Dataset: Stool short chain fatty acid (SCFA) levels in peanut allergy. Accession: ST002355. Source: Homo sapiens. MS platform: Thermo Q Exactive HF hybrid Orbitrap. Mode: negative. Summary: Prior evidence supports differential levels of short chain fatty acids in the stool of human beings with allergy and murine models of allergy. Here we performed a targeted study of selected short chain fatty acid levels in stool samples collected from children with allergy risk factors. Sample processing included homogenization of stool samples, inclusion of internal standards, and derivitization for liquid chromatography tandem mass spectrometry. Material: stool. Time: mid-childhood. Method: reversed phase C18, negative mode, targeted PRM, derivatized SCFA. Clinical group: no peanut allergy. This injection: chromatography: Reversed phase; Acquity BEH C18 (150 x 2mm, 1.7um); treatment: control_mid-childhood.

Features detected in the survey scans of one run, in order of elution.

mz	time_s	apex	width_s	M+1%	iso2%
316.8969	267	8.1e3	6	-	-
154.8977	267	1.4e4	8	-	-
423.8435	267	9.2e3	25	-	-
207.0508	267	7.6e3	8	-	-
332.8972	267	6.6e3	3	-	-
198.0789	267	6.4e3	2	-	-
486.8340	267	6.2e3	2	-	-
230.8999	267	6.0e3	9	-	-
429.8601	268	1.7e4	36	-	-
166.0138	268	1.4e4	4	-	-
199.0584	268	1.0e4	18	-	-
353.8572	268	9.9e3	4	-	-
288.9149	268	5.3e3	2	-	-
239.0148	268	1.0e4	41	-	-
323.9386	268	7.5e3	4	-	-
434.8742	268	7.5e3	5	-	-
356.9413	268	6.7e3	3	-	-
155.0306	268	1.1e4	57	-	-
265.9280	268	6.5e3	2	-	-
216.9665	268	1.3e4	24	-	-
210.9368	268	1.0e4	11	-	-
400.9099	268	6.4e3	4	-	-
177.9403	268	6.2e3	2	-	-
437.9099	268	5.3e3	2	-	-
439.8147	268	5.3e3	2	-	-
184.9181	269	8.9e3	56	-	-
242.8757	269	8.3e3	11	-	-
216.9093	269	8.1e3	8	-	-
184.8967	269	6.7e3	12	-	-
329.9076	269	6.3e3	3	-	-
227.9667	269	6.0e3	2	-	-
250.8842	269	5.9e3	4	-	-
338.8594	269	5.2e3	3	-	-
154.0138	269	4.9e3	2	-	-
320.1004	269	9.7e3	5	-	-
184.0246	269	7.2e3	2	-	-
363.8764	269	7.1e3	2	-	-
185.0426	269	6.3e3	4	-	-
154.9458	269	6.1e3	1	-	-
182.9212	269	2.3e4	12	-	-
196.9465	269	1.0e4	15	-	-
296.1085	269	8.3e3	3	-	-
466.8746	269	5.3e3	2	-	-
283.9545	269	7.7e3	16	-	-
278.8535	269	6.4e3	3	-	-
235.9902	270	2.2e4	12	-	-
180.8120	270	7.9e3	13	-	-
168.9195	270	7.4e3	2	-	-
243.0108	270	7.1e3	13	-	-
326.8799	270	5.7e3	4	-	-
174.9964	270	2.5e4	13	-	-
289.0241	270	1.7e4	3	-	-
225.0076	270	1.2e4	3	-	-
358.8201	270	7.4e3	6	-	-
365.9026	270	7.2e3	10	-	-
166.0138	271	1.3e4	2	-	-
162.8383	271	1.1e4	25	-	-
192.8900	271	8.3e3	12	-	-
271.9021	271	8.0e3	3	-	-
231.8713	271	6.8e3	5	-	-
169.0863	271	6.2e3	11	-	-
232.7639	271	6.0e3	3	-	-
289.8905	271	5.8e3	10	-	-
333.9299	271	5.3e3	2	-	-
266.8731	271	6.0e3	6	-	-
358.8107	271	5.8e3	3	-	-
287.9191	271	5.1e3	3	-	-
286.9701	271	2.7e4	79	-	-
386.8628	271	7.5e3	3	-	-
240.9029	271	7.3e3	6	-	-
256.9373	271	5.2e3	1	-	-
166.9072	271	1.6e4	9	-	-
169.0499	271	9.1e3	14	-	-
187.9340	271	5.9e3	1	-	-
255.9220	272	8.8e3	52	-	-
186.9334	272	8.1e3	4	-	-
290.9714	272	5.8e3	3	-	-
200.9401	272	4.9e3	2	-	-
265.9279	272	4.8e3	3	-	-
182.9211	272	1.9e4	3	-	-
223.9179	272	9.0e3	12	-	-
353.8565	272	7.8e3	5	-	-
154.9457	272	7.0e3	4	-	-
300.9194	272	6.7e3	3	-	-
299.8414	272	6.5e3	4	-	-
411.9087	272	6.1e3	4	-	-
333.8779	272	5.2e3	4	-	-
189.0528	272	8.4e3	40	-	-
154.9228	272	7.5e3	2	-	-
344.9794	272	6.1e3	3	-	-
226.9000	273	8.9e3	17	-	-
287.9129	273	7.4e3	11	-	-
385.8685	273	6.4e3	2	-	-
195.9066	273	6.0e3	1	-	-
387.8766	273	5.3e3	3	-	-
190.9491	273	5.0e3	2	-	-
167.8360	273	7.9e3	8	-	-
344.8223	273	6.3e3	1	-	-
237.8975	273	5.7e3	4	-	-
194.9326	273	4.9e3	2	-	-
